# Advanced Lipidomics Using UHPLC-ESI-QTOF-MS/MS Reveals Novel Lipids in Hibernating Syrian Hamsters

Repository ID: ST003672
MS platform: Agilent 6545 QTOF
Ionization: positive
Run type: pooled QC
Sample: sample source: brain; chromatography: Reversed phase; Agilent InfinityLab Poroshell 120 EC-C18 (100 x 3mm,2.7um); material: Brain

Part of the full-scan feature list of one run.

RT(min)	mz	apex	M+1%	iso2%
9.01	768.590	5.0e4	50	13
9.01	826.643	1.2e4	47	-
9.05	789.660	4.2e4	48	12
9.05	842.638	1.4e4	53	15
9.06	731.609	4.7e6	42	10
9.06	753.590	5.0e5	41	8
9.06	769.563	2.1e4	44	14
9.06	835.593	1.6e4	42	12
9.06	104.107	9.7e3	-	-
9.08	784.585	3.5e4	48	13
9.08	1462.204	1.5e4	99	41
9.08	1484.185	1.0e4	90	44
9.11	1465.169	9.2e4	90	36
9.11	1487.148	2.4e4	93	42
9.11	840.574	2.1e4	50	15
9.11	755.071	1.4e4	40	-
9.16	734.574	9.2e6	55	12
9.16	1468.135	4.4e5	85	36
9.16	1490.114	4.9e4	90	37
9.16	757.054	2.1e4	-	-
9.16	838.556	2.1e4	45	-
9.20	792.625	2.2e6	44	11
9.20	756.553	5.0e5	39	8
9.20	1484.106	4.0e4	97	40
9.21	1506.086	1.2e4	98	48
9.23	810.602	2.3e5	43	10
9.23	772.526	9.0e4	43	-
9.25	750.545	3.9e5	43	9
9.25	868.654	4.5e4	50	14
9.25	794.507	1.1e4	50	-
9.25	832.582	1.1e4	45	-
9.26	808.596	2.2e4	49	-
9.30	790.560	7.0e4	43	-
9.30	812.541	1.5e4	45	-
9.31	786.657	4.1e4	49	14
9.33	892.655	1.8e5	48	13
9.33	1494.148	6.4e4	89	39
9.33	856.583	4.4e4	47	12
9.33	726.543	1.2e4	-	-
9.35	834.603	1.0e6	54	13
9.35	728.604	7.4e4	41	10
9.35	710.593	9.8e3	50	12
9.36	1510.150	1.6e4	95	-
9.38	622.589	1.0e5	38	7
9.38	1594.178	4.6e4	103	47
9.40	564.535	6.3e4	38	8
9.40	546.525	3.3e4	36	8
9.46	760.591	1.1e7	66	18
9.46	1520.168	1.1e6	95	46
9.46	1162.357	2.2e4	150	-
9.46	1542.646	1.2e4	61	16
9.48	1542.147	9.7e4	104	39
9.51	783.070	4.2e4	16	1
9.53	864.570	2.7e4	46	12
9.55	818.641	2.2e6	47	11
9.55	782.569	6.5e5	43	9
9.55	768.554	4.0e4	47	11
9.56	798.541	3.5e4	44	17
9.56	860.616	2.1e4	53	16
9.61	663.455	1.7e5	41	9
9.61	816.573	1.0e4	48	-
9.63	721.509	5.3e5	44	8
9.65	1552.131	3.1e4	97	43
9.65	1574.112	1.2e4	106	49
9.65	1546.175	1.0e4	94	47
9.70	792.556	1.1e6	49	12
9.70	814.537	2.1e5	45	11
9.70	1584.099	2.3e4	106	49
9.70	1606.080	1.1e4	102	52
9.71	850.608	9.8e4	46	13
9.71	836.518	2.6e4	47	15
9.71	1578.145	1.1e4	102	49
9.75	786.603	2.3e6	45	11
9.75	826.676	1.3e4	50	16
9.76	844.656	6.9e5	48	11
9.78	808.584	1.4e5	43	-
9.80	740.520	2.6e4	41	11
9.81	718.539	1.5e5	38	8
9.81	776.594	1.8e4	44	13
9.85	810.603	2.1e6	48	12
9.85	832.584	1.8e5	46	-
9.85	848.557	1.1e4	48	-
9.86	868.656	7.4e5	55	13
9.86	818.571	1.1e4	49	-
9.96	750.543	1.8e4	46	-
9.96	726.543	9.4e3	49	14
10.01	748.585	2.9e4	40	-
10.03	733.622	7.7e4	41	9
10.05	573.466	5.2e4	35	10
10.06	788.517	1.5e4	46	-
10.08	744.555	2.7e5	38	9
10.10	755.605	1.4e4	44	-
10.11	766.536	4.8e4	42	-
10.11	802.607	4.6e4	43	12
10.11	894.669	3.4e4	48	14
10.11	515.413	1.3e4	31	11
10.11	806.638	1.0e4	47	-
10.13	836.617	6.9e4	45	14
10.13	532.439	2.1e4	34	10
10.13	773.625	1.1e4	-	-
10.18	610.588	2.2e4	40	10
10.18	777.647	9.7e3	49	13
10.20	768.556	9.8e5	48	10
10.20	786.603	5.3e5	45	10
10.20	790.538	2.4e5	39	10
10.20	826.608	2.3e5	44	10
10.20	844.655	2.0e5	46	11
10.20	812.518	3.0e4	50	-
10.20	1536.098	2.5e4	91	39
10.20	1558.079	1.4e4	87	42
10.20	806.509	1.2e4	44	20
10.23	810.682	3.1e4	55	16
10.25	730.619	2.9e4	49	13
10.25	776.559	1.1e4	44	14
10.26	813.619	1.4e4	30	7
10.28	788.673	1.4e5	43	11
10.28	752.601	7.1e4	44	11
10.28	745.622	2.6e4	42	11
10.30	832.657	3.9e4	47	14
10.30	752.559	1.6e4	-	-
10.41	748.586	4.5e4	40	11
10.41	718.574	2.9e4	44	-
10.41	119.090	1.4e4	-	-
10.43	794.569	1.6e4	48	-
10.56	224.128	3.8e4	-	-
10.61	222.112	1.8e4	-	-
10.64	118.087	2.8e5	-	-
10.74	744.590	2.4e4	47	-
10.79	774.602	1.4e5	42	-
10.81	752.560	1.1e5	43	10
10.81	774.541	2.0e4	47	-
10.84	720.591	5.3e4	43	11
10.88	810.611	1.0e4	49	-
10.89	832.654	2.6e4	48	-
10.93	778.642	9.7e3	51	13
10.94	815.636	6.0e4	47	13
10.94	820.522	2.5e4	45	-
10.96	776.560	3.5e5	48	-
10.96	798.541	7.5e4	45	-
10.96	834.612	6.7e4	47	-
10.99	894.669	2.0e4	54	-
10.99	395.305	9.1e3	-	-
11.01	812.616	3.9e4	49	13
11.01	870.669	2.0e4	51	16
11.04	836.622	6.5e4	47	-
11.04	663.495	1.6e4	40	-
11.06	699.567	1.7e4	45	15
11.06	800.617	1.1e4	49	-
11.08	658.540	1.9e4	46	11
11.08	828.659	1.6e4	53	-
11.09	770.605	5.1e4	43	11
11.11	746.608	8.1e5	42	9
11.11	778.575	2.2e5	47	12
11.11	804.660	1.6e5	46	11
11.11	800.556	4.6e4	46	18
11.11	768.588	4.4e4	41	-
11.11	822.538	1.4e4	46	17
11.13	702.544	2.2e5	39	8
11.13	724.525	4.0e4	41	10
11.13	812.697	1.8e4	49	16
11.14	760.594	4.1e4	42	-
11.14	746.507	1.3e4	53	12
11.16	805.580	1.4e4	49	17
11.16	841.650	1.3e4	52	16
11.23	794.613	4.0e5	43	10
11.23	794.571	9.1e4	43	-
11.23	754.619	5.6e4	50	13
11.23	810.587	1.5e4	-	-
11.23	770.572	1.2e4	43	-
11.24	830.684	2.5e5	46	11
11.24	852.622	1.9e4	52	14
11.24	816.552	1.6e4	47	16
11.26	838.632	5.4e4	46	13
11.26	896.685	2.1e4	54	18
11.26	725.582	1.1e4	47	26
11.28	856.700	4.7e5	49	12
11.28	772.626	2.3e5	42	11
11.28	786.613	1.6e5	43	-
11.28	836.605	2.7e4	46	-
11.28	684.556	1.6e4	49	17
11.28	696.650	1.1e4	50	14
11.29	728.561	8.4e5	45	9
11.29	820.630	5.6e5	45	11
11.29	798.647	2.0e5	46	12
11.29	780.636	1.4e5	45	13
11.29	750.542	1.4e5	40	-
11.29	1456.109	1.4e4	87	38
11.31	810.612	7.7e4	44	-
11.31	1480.109	1.9e4	87	39
11.33	752.561	6.6e5	41	9
11.33	774.542	1.2e5	40	-
11.33	1504.105	9.2e3	79	41
11.34	624.606	5.0e6	41	8
11.34	566.553	1.1e6	38	6
11.34	548.542	6.3e5	37	6
11.34	796.523	1.8e4	47	-
11.36	1154.077	8.7e4	77	27
11.36	604.506	2.0e4	44	13
11.38	588.534	2.8e5	35	6
11.39	634.541	6.6e4	37	9
